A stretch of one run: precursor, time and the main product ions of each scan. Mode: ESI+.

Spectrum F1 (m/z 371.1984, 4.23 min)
[69.035,16]
[87.047,44]
[89.061,84]
[99.044,26]
[111.046,40]
[133.087,64]
[177.112,17]
[207.059,19]
[223.104,16]
[233.072,26]
[261.130,29]
[277.099,27]
[287.149,24]
[303.138,39]
[305.157,100]
[331.173,43]
[347.167,35]
[349.180,57]

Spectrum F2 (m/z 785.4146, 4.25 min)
[89.060,1]
[133.086,1]
[785.415,100]

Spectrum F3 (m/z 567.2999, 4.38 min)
[89.060,8]
[133.086,10]
[155.070,3]
[177.112,3]
[217.104,3]
[261.130,3]
[305.156,4]
[349.181,4]
[393.209,7]
[437.236,6]
[481.262,4]
[542.277,4]
[542.783,2]
[564.290,59]
[564.792,38]
[565.292,17]
[565.795,5]
[567.299,100]

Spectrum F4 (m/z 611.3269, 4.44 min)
[89.060,6]
[133.086,9]
[177.112,3]
[217.105,2]
[261.131,3]
[305.156,3]
[349.183,4]
[393.208,5]
[437.234,5]
[481.261,4]
[525.287,2]
[586.302,3]
[586.807,2]
[608.316,58]
[608.818,33]
[609.318,16]
[609.820,4]
[611.325,100]

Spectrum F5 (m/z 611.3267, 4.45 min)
[87.044,2]
[89.060,8]
[133.086,11]
[155.070,2]
[177.111,3]
[261.130,3]
[305.156,3]
[349.182,4]
[393.209,5]
[437.234,6]
[481.260,4]
[525.287,2]
[586.304,3]
[608.316,55]
[608.817,31]
[609.318,15]
[609.821,4]
[611.324,100]

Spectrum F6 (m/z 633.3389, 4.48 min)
[89.060,7]
[133.086,9]
[155.070,2]
[177.112,3]
[217.104,2]
[261.130,3]
[305.156,3]
[349.182,3]
[393.207,4]
[437.233,5]
[481.259,4]
[525.286,2]
[608.315,2]
[630.328,55]
[630.830,32]
[631.331,15]
[631.833,5]
[633.337,100]

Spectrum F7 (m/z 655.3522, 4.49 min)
[89.060,7]
[133.086,11]
[155.070,2]
[177.111,4]
[217.104,2]
[261.130,3]
[305.156,3]
[349.182,3]
[393.208,3]
[437.234,5]
[481.260,4]
[525.286,3]
[630.327,2]
[652.341,56]
[652.843,34]
[653.344,17]
[653.845,5]
[655.350,100]

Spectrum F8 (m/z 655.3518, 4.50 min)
[87.044,2]
[89.060,7]
[133.085,10]
[177.112,3]
[217.104,2]
[261.130,2]
[305.156,3]
[349.182,3]
[393.207,4]
[437.232,5]
[481.260,5]
[525.285,3]
[630.328,2]
[652.341,52]
[652.842,33]
[653.343,16]
[653.845,5]
[655.349,100]

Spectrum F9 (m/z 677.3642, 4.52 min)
[87.044,2]
[89.060,8]
[133.085,13]
[155.070,2]
[177.112,5]
[217.104,2]
[261.130,2]
[305.156,3]
[349.182,3]
[393.208,4]
[437.233,5]
[481.259,5]
[525.285,3]
[674.354,51]
[674.855,34]
[675.357,16]
[675.859,5]
[677.362,100]

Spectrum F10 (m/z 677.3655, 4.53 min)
[87.044,2]
[89.060,8]
[133.085,11]
[177.111,4]
[261.129,2]
[305.155,3]
[349.181,3]
[393.206,4]
[437.233,5]
[481.259,5]
[525.285,3]
[569.312,2]
[652.341,1]
[674.353,50]
[674.855,33]
[675.356,16]
[675.858,5]
[677.362,100]

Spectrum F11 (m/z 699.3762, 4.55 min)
[89.060,8]
[133.085,14]
[155.069,2]
[177.112,5]
[261.129,2]
[287.147,2]
[305.155,3]
[349.181,4]
[393.207,4]
[437.233,5]
[481.260,6]
[525.284,4]
[569.310,2]
[696.366,47]
[696.868,35]
[697.369,17]
[697.871,5]
[699.375,100]

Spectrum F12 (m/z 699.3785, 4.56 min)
[87.044,2]
[89.060,7]
[133.085,12]
[177.111,5]
[217.104,2]
[261.130,2]
[305.155,3]
[349.181,3]
[393.207,4]
[437.233,5]
[481.258,5]
[525.285,4]
[569.310,2]
[696.366,49]
[696.868,34]
[697.369,17]
[697.870,6]
[699.375,100]

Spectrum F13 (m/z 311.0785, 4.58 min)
[92.049,22]
[108.044,36]
[109.047,2]
[110.059,2]
[125.057,3]
[127.049,4]
[141.053,4]
[154.060,10]
[155.068,8]
[156.011,40]
[156.076,100]
[157.014,3]
[157.079,7]
[173.057,7]
[218.021,8]
[230.079,4]
[245.102,12]
[311.079,17]

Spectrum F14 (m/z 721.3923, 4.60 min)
[87.044,2]
[89.059,8]
[133.085,13]
[177.111,5]
[261.129,2]
[287.147,2]
[305.155,3]
[349.181,3]
[393.207,4]
[437.232,5]
[481.258,6]
[525.283,5]
[569.310,3]
[718.378,46]
[718.880,34]
[719.382,15]
[719.882,5]
[721.387,100]

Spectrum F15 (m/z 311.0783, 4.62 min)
[92.049,21]
[108.044,30]
[109.048,2]
[110.059,3]
[125.058,3]
[127.049,4]
[141.052,4]
[154.061,10]
[155.068,7]
[156.010,38]
[156.076,100]
[157.013,2]
[157.079,8]
[173.057,6]
[218.021,8]
[230.078,5]
[245.101,12]
[311.078,20]

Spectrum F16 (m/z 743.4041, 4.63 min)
[87.044,2]
[89.059,8]
[133.085,15]
[177.111,6]
[261.129,2]
[305.155,3]
[349.181,4]
[393.206,4]
[437.232,5]
[481.257,6]
[525.284,5]
[569.309,4]
[613.335,2]
[740.391,42]
[740.892,32]
[741.393,16]
[741.895,6]
[743.399,100]

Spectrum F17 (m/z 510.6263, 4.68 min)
[87.044,23]
[89.059,94]
[95.048,8]
[99.044,10]
[111.043,16]
[113.059,10]
[133.085,100]
[134.089,8]
[137.058,15]
[155.069,15]
[177.110,31]
[199.094,8]
[277.093,9]
[305.154,9]
[349.178,11]
[393.207,15]
[437.232,25]
[481.256,28]

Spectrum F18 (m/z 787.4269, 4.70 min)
[87.044,3]
[89.059,13]
[133.085,24]
[177.111,10]
[305.154,3]
[349.180,3]
[393.206,4]
[437.231,5]
[481.256,6]
[525.282,6]
[569.307,6]
[613.332,4]
[657.360,2]
[784.415,28]
[784.917,23]
[785.418,13]
[785.918,5]
[787.424,100]

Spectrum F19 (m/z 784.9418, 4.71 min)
[87.043,13]
[89.059,51]
[131.069,9]
[133.085,100]
[155.069,10]
[175.095,8]
[177.110,43]
[221.136,10]
[287.145,8]
[305.154,9]
[331.171,8]
[349.179,10]
[393.205,11]
[437.232,13]
[481.256,16]
[525.282,18]
[569.308,16]
[613.334,11]

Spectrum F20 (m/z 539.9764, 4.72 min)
[87.044,21]
[89.059,88]
[95.048,8]
[99.044,8]
[111.043,12]
[113.059,9]
[133.085,100]
[137.058,13]
[155.069,13]
[177.111,32]
[261.127,8]
[277.093,8]
[305.153,11]
[349.179,14]
[393.205,19]
[437.231,23]
[481.256,29]
[525.282,30]

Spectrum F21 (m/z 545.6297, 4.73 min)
[87.044,22]
[89.059,90]
[111.043,18]
[133.085,100]
[137.059,13]
[155.069,14]
[177.110,37]
[217.102,15]
[261.128,23]
[305.154,31]
[349.179,39]
[393.205,47]
[437.231,72]
[438.234,16]
[481.257,87]
[482.260,19]
[525.282,75]
[526.285,19]

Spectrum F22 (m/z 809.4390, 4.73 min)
[87.044,3]
[89.059,14]
[133.085,29]
[155.069,3]
[177.110,12]
[305.153,3]
[349.179,3]
[393.205,4]
[437.230,5]
[481.256,6]
[525.282,7]
[569.308,7]
[613.335,5]
[806.427,23]
[806.930,21]
[807.431,11]
[807.930,4]
[809.436,100]

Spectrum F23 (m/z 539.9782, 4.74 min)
[87.043,25]
[89.059,99]
[95.049,7]
[99.043,8]
[111.042,15]
[113.059,8]
[131.069,8]
[133.084,100]
[134.087,8]
[137.058,15]
[155.069,13]
[177.110,28]
[305.152,6]
[349.179,8]
[393.204,9]
[437.229,13]
[481.256,16]
[525.282,16]

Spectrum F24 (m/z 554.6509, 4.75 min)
[87.043,18]
[89.059,85]
[99.043,8]
[111.043,11]
[113.059,8]
[131.069,7]
[133.085,100]
[134.088,7]
[137.058,13]
[155.069,13]
[177.110,32]
[261.127,7]
[305.152,8]
[349.179,11]
[393.205,16]
[437.230,21]
[481.255,27]
[525.283,26]

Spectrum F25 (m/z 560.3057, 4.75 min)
[87.043,17]
[89.059,81]
[111.044,11]
[133.085,100]
[137.059,10]
[144.076,9]
[155.069,10]
[177.110,39]
[261.127,17]
[305.153,25]
[349.179,34]
[393.204,37]
[437.230,56]
[438.233,12]
[481.255,66]
[482.258,16]
[525.282,69]
[526.286,17]

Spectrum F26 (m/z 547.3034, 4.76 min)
[87.043,24]
[89.059,88]
[111.043,14]
[133.085,100]
[137.059,12]
[155.068,12]
[177.111,31]
[261.128,19]
[305.154,21]
[349.179,31]
[393.205,40]
[437.231,57]
[481.256,61]
[482.258,14]
[525.281,59]
[526.285,18]
[545.281,81]
[545.615,67]

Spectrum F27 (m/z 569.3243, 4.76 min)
[87.043,21]
[89.059,84]
[111.043,10]
[113.059,8]
[131.068,7]
[133.084,100]
[137.059,10]
[155.069,10]
[177.111,35]
[261.128,8]
[305.154,12]
[349.179,16]
[393.204,18]
[437.229,27]
[481.255,34]
[482.259,8]
[525.281,32]
[526.285,8]

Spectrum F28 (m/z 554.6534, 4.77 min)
[87.044,24]
[89.059,95]
[95.048,7]
[99.043,7]
[111.043,13]
[113.059,11]
[131.069,8]
[133.084,100]
[134.087,6]
[137.059,9]
[155.068,10]
[177.110,25]
[305.152,6]
[349.178,7]
[393.205,11]
[437.229,14]
[481.255,17]
[525.280,17]

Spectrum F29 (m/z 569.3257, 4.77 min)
[87.044,17]
[89.059,84]
[111.043,10]
[113.058,11]
[131.069,7]
[133.084,100]
[134.088,7]
[137.058,11]
[155.068,11]
[177.110,30]
[261.128,6]
[277.093,5]
[305.152,9]
[349.179,10]
[393.204,14]
[437.229,19]
[481.255,24]
[525.283,25]

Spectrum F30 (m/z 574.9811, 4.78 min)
[87.044,17]
[89.059,89]
[133.084,100]
[137.059,11]
[144.075,11]
[177.110,36]
[217.102,11]
[261.127,14]
[305.153,19]
[349.179,28]
[393.205,35]
[437.229,48]
[481.256,65]
[482.259,14]
[525.282,71]
[526.283,17]
[569.307,54]
[570.310,17]

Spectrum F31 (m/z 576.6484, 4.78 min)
[87.043,15]
[89.059,68]
[111.043,9]
[133.084,89]
[177.110,30]
[261.127,11]
[305.154,20]
[349.179,22]
[393.205,29]
[437.230,42]
[481.256,48]
[482.259,12]
[525.281,49]
[526.287,12]
[569.307,41]
[570.310,12]
[574.631,100]
[574.966,77]

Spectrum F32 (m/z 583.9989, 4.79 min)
[87.044,18]
[89.059,80]
[99.044,7]
[111.043,10]
[113.058,7]
[133.084,100]
[134.088,8]
[137.059,10]
[155.069,10]
[177.110,34]
[261.128,8]
[305.154,9]
[349.179,13]
[393.204,18]
[437.230,22]
[481.257,29]
[525.281,29]
[569.306,24]

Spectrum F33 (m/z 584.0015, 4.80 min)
[87.043,20]
[89.059,87]
[99.043,7]
[111.043,11]
[113.059,10]
[131.069,7]
[133.084,100]
[134.088,8]
[137.058,11]
[155.069,9]
[177.110,37]
[305.152,8]
[349.178,10]
[393.204,15]
[437.229,19]
[481.255,23]
[525.280,26]
[569.308,20]

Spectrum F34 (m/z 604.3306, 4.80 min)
[87.043,16]
[89.059,71]
[133.084,100]
[144.076,15]
[166.089,9]
[177.110,36]
[261.127,16]
[305.153,21]
[349.179,25]
[393.204,37]
[437.230,53]
[438.232,10]
[481.255,69]
[482.259,14]
[525.281,72]
[526.284,15]
[569.306,61]
[570.310,17]

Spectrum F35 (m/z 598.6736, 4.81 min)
[87.043,17]
[89.059,75]
[111.043,8]
[131.069,7]
[133.084,100]
[134.088,7]
[137.058,9]
[155.069,9]
[177.110,31]
[305.153,9]
[349.180,11]
[393.204,15]
[437.229,20]
[481.255,29]
[525.281,29]
[526.283,8]
[569.306,27]
[570.313,7]

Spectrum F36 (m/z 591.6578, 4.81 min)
[87.043,15]
[89.059,71]
[111.043,10]
[133.084,86]
[177.110,34]
[305.153,15]
[349.179,22]
[393.204,30]
[437.230,39]
[481.257,52]
[482.261,12]
[525.282,51]
[526.285,17]
[569.307,49]
[570.310,14]
[589.306,95]
[589.641,100]
[589.975,44]

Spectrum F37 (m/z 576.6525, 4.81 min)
[87.043,19]
[89.059,84]
[111.043,10]
[133.085,98]
[177.110,40]
[261.127,12]
[305.154,20]
[349.179,27]
[393.206,35]
[437.230,43]
[481.255,50]
[482.260,17]
[525.283,61]
[526.284,13]
[569.306,46]
[570.313,10]
[574.631,100]
[574.966,87]

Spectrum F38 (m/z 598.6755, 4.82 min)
[87.044,21]
[89.059,85]
[95.049,6]
[111.043,9]
[113.058,8]
[133.084,100]
[134.087,6]
[137.058,9]
[155.068,9]
[177.110,30]
[277.093,6]
[305.152,6]
[349.177,10]
[393.203,10]
[437.229,18]
[481.255,20]
[525.280,21]
[569.305,18]

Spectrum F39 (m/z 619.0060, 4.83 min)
[87.043,21]
[89.059,86]
[133.084,100]
[177.110,37]
[305.153,20]
[349.179,27]
[393.205,34]
[393.965,18]
[437.229,50]
[475.987,19]
[477.981,30]
[481.255,70]
[525.281,70]
[526.283,18]
[539.998,82]
[558.008,31]
[569.306,68]
[613.333,43]

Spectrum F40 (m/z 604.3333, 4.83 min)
[87.044,21]
[89.059,71]
[111.043,8]
[133.084,100]
[144.076,10]
[177.110,36]
[221.135,9]
[261.128,10]
[305.152,15]
[349.179,23]
[393.203,25]
[437.229,39]
[481.254,52]
[482.259,11]
[525.280,57]
[526.284,15]
[569.306,50]
[570.312,12]

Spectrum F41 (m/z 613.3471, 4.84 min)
[87.043,16]
[89.059,77]
[111.042,8]
[113.059,8]
[133.084,100]
[134.088,7]
[137.059,10]
[155.069,9]
[177.110,36]
[221.135,7]
[305.153,6]
[349.179,12]
[393.204,14]
[437.230,17]
[481.255,23]
[525.280,29]
[569.306,24]
[570.310,7]

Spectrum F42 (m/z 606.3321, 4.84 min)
[87.043,17]
[89.059,71]
[133.084,87]
[177.110,33]
[261.128,10]
[305.152,16]
[349.179,21]
[393.203,35]
[437.228,36]
[481.255,58]
[482.260,9]
[525.282,57]
[526.284,18]
[569.306,46]
[570.307,15]
[603.982,100]
[604.315,92]
[604.650,55]

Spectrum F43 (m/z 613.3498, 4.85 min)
[87.043,21]
[89.059,92]
[111.042,8]
[113.058,7]
[131.069,10]
[133.084,100]
[137.058,10]
[155.068,9]
[177.110,35]
[305.152,8]
[349.176,10]
[393.205,12]
[437.229,17]
[481.254,27]
[525.280,26]
[569.304,26]
[596.631,7]
[596.967,8]

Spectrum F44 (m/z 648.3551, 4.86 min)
[87.043,16]
[89.059,65]
[133.084,100]
[144.075,16]
[166.088,12]
[177.110,41]
[305.153,10]
[349.178,21]
[393.202,26]
[437.228,39]
[481.253,50]
[482.259,11]
[525.281,54]
[526.283,19]
[569.304,54]
[570.309,16]
[613.332,48]
[614.334,14]

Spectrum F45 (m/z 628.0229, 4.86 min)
[87.043,17]
[89.059,76]
[113.058,10]
[131.068,7]
[133.084,100]
[137.058,9]
[155.068,9]
[177.109,40]
[305.153,9]
[349.177,11]
[393.204,16]
[437.227,18]
[481.253,23]
[525.280,28]
[526.280,8]
[569.306,30]
[611.307,7]
[613.330,21]

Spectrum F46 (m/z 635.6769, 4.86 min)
[87.043,10]
[89.059,43]
[133.084,56]
[177.110,22]
[305.152,13]
[349.177,13]
[393.201,16]
[437.229,25]
[481.255,29]
[525.280,35]
[526.281,10]
[569.306,37]
[613.331,27]
[614.331,10]
[633.330,76]
[633.665,71]
[633.999,36]
[635.672,100]

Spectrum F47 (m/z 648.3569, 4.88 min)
[87.044,19]
[89.059,84]
[133.084,100]
[137.058,11]
[144.076,18]
[177.110,37]
[305.153,16]
[349.178,25]
[393.204,38]
[437.230,43]
[481.255,55]
[482.259,13]
[525.279,67]
[526.285,17]
[569.306,63]
[570.310,18]
[613.331,48]
[614.332,17]

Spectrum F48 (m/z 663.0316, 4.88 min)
[87.044,19]
[89.059,66]
[133.084,100]
[144.075,12]
[177.109,43]
[305.153,14]
[349.178,18]
[393.204,27]
[437.229,35]
[481.255,42]
[525.280,55]
[526.287,14]
[569.306,61]
[570.314,13]
[613.331,41]
[614.333,12]
[657.356,32]
[661.347,14]

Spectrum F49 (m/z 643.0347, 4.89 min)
[87.043,19]
[89.059,75]
[133.084,100]
[134.087,8]
[155.069,8]
[177.110,34]
[221.136,8]
[305.152,8]
[349.180,9]
[393.204,14]
[437.229,19]
[481.256,24]
[525.281,33]
[569.305,29]
[570.309,8]
[613.331,21]
[626.314,9]
[639.835,8]

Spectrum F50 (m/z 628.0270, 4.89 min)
[87.044,22]
[89.059,89]
[133.084,100]
[137.057,10]
[155.068,11]
[177.109,46]
[251.077,11]
[305.154,11]
[349.176,10]
[393.204,17]
[437.226,20]
[481.255,32]
[525.279,33]
[569.307,23]
[603.985,8]
[611.309,11]
[611.644,10]
[613.331,17]

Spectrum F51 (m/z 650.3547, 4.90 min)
[87.043,14]
[89.059,39]
[133.084,61]
[177.110,26]
[349.178,18]
[393.203,18]
[437.229,23]
[481.254,29]
[482.261,11]
[525.280,41]
[526.285,10]
[569.305,34]
[570.310,11]
[613.332,26]
[648.006,57]
[648.341,60]
[648.676,30]
[650.348,100]

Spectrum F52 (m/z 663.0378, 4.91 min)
[87.043,26]
[89.059,94]
[133.085,100]
[144.075,15]
[177.111,39]
[261.131,16]
[349.180,28]
[393.205,28]
[437.231,49]
[481.258,53]
[525.283,65]
[526.287,19]
[569.310,68]
[570.313,17]
[613.335,51]
[614.339,17]
[657.360,30]
[661.350,30]

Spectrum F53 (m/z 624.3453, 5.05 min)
[331.954,1]
[393.971,2]
[413.976,1]
[415.973,1]
[455.988,2]
[475.994,2]
[477.988,4]
[540.006,10]
[541.007,1]
[558.016,4]
[622.029,100]

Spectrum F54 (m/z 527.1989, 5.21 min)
[115.077,8]
[355.264,41]
[356.264,10]
[393.208,38]
[394.213,7]
[411.221,97]
[412.225,25]
[413.265,13]
[415.243,10]
[429.232,100]
[430.235,24]
[447.241,87]
[448.245,23]
[465.250,29]
[491.183,13]
[509.186,29]
[510.189,8]
[527.200,69]

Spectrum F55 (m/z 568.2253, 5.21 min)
[355.264,8]
[393.210,11]
[411.220,44]
[412.223,11]
[429.230,39]
[430.234,15]
[447.241,48]
[448.246,12]
[465.253,13]
[491.178,10]
[509.189,23]
[510.193,5]
[527.198,100]
[528.203,29]
[529.198,8]
[545.209,46]
[546.214,13]
[547.209,4]

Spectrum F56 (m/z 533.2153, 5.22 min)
[115.074,3]
[142.939,100]
[160.948,3]
[355.264,8]
[356.265,3]
[413.265,9]
[414.268,6]
[415.235,6]
[415.319,5]
[417.238,25]
[418.243,7]
[433.243,3]
[435.247,15]
[436.246,4]
[465.253,8]
[483.264,13]
[484.268,4]
[533.215,23]

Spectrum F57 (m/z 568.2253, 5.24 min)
[355.264,11]
[393.209,18]
[394.216,6]
[411.220,52]
[412.223,14]
[429.232,52]
[430.235,14]
[447.241,44]
[448.247,13]
[465.252,13]
[491.177,13]
[509.188,29]
[510.190,10]
[527.198,100]
[528.203,29]
[529.193,8]
[545.209,46]
[546.215,12]

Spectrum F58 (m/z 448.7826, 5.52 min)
[133.101,4]
[135.118,4]
[159.117,12]
[161.134,5]
[195.138,4]
[337.250,5]
[355.262,23]
[356.266,7]
[411.222,7]
[419.768,4]
[429.230,31]
[430.237,8]
[437.271,5]
[437.779,4]
[445.225,5]
[446.278,11]
[446.780,5]
[447.241,100]

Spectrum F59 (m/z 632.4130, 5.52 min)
[147.116,3]
[159.117,4]
[337.255,4]
[355.262,22]
[356.268,7]
[373.275,8]
[391.284,4]
[419.267,4]
[429.234,8]
[430.237,3]
[437.275,3]
[446.280,5]
[447.242,33]
[448.245,7]
[465.254,10]
[623.405,3]
[623.909,3]
[632.414,100]

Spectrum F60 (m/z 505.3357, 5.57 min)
[201.164,3]
[259.168,3]
[313.217,3]
[355.262,31]
[356.266,6]
[373.273,4]
[411.251,3]
[413.263,3]
[445.209,4]
[447.242,4]
[463.217,3]
[465.255,4]
[466.258,3]
[470.246,3]
[505.335,100]

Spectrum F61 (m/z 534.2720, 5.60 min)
[142.939,27]
[317.180,8]
[335.190,20]
[353.200,18]
[355.260,6]
[411.215,6]
[417.242,11]
[429.229,20]
[430.227,6]
[435.238,6]
[447.244,48]
[448.246,13]
[465.252,100]
[466.256,26]
[483.261,21]
[484.263,7]
[511.262,15]
[531.361,6]

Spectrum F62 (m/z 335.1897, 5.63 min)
[110.976,4]
[128.985,5]
[146.994,4]
[277.087,4]
[310.144,5]
[317.180,34]
[318.181,5]
[333.171,4]
[335.190,100]

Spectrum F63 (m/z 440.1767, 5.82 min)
[265.107,3]
[279.126,2]
[300.164,2]
[317.179,25]
[318.184,5]
[333.178,2]
[335.190,100]
[336.194,19]
[337.199,3]
[353.199,62]
[354.203,10]

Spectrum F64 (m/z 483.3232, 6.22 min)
[79.055,4]
[109.099,5]
[173.131,4]
[317.181,29]
[318.180,11]
[335.190,100]
[336.193,21]
[353.200,62]
[354.209,12]

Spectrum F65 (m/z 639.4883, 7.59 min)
[321.210,9]
[322.214,2]
[339.221,64]
[340.224,13]
[341.225,2]
[357.232,100]
[358.236,18]
[359.236,3]
[375.242,37]
[376.246,10]
[639.488,27]

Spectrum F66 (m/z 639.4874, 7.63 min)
[321.210,12]
[322.215,2]
[339.221,63]
[340.224,12]
[341.223,2]
[357.232,100]
[358.235,20]
[359.238,3]
[361.224,1]
[375.242,35]
[376.245,7]
[377.245,1]
[639.486,25]

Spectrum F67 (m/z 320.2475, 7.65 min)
[93.072,100]
[135.117,94]

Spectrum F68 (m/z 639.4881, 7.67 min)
[321.210,9]
[322.215,4]
[339.221,71]
[340.224,13]
[357.232,100]
[357.296,1]
[358.234,23]
[359.240,3]
[361.225,1]
[375.178,1]
[375.243,43]
[376.246,10]
[377.240,1]
[639.487,28]

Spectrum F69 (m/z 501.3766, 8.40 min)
[90.976,3]
[499.342,12]
[501.377,100]

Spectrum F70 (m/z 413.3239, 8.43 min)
[113.002,4]
[149.096,25]
[189.130,7]
[337.201,4]
[413.323,100]

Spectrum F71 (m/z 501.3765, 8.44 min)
[499.340,100]
[501.375,54]

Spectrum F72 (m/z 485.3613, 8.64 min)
[483.381,6]
[485.361,100]

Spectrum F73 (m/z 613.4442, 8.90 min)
[70.066,6]
[115.086,40]
[116.070,5]
[142.051,3]
[159.079,4]
[237.225,5]
[327.225,6]
[328.227,4]
[333.205,4]
[333.288,5]
[351.302,5]
[352.285,11]
[365.319,5]
[369.309,13]
[383.324,3]
[611.423,15]
[611.537,19]
[613.444,100]

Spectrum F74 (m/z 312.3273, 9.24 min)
[88.076,22]
[312.326,100]

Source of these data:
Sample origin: Mus musculus
Acquired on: maXis
Preparation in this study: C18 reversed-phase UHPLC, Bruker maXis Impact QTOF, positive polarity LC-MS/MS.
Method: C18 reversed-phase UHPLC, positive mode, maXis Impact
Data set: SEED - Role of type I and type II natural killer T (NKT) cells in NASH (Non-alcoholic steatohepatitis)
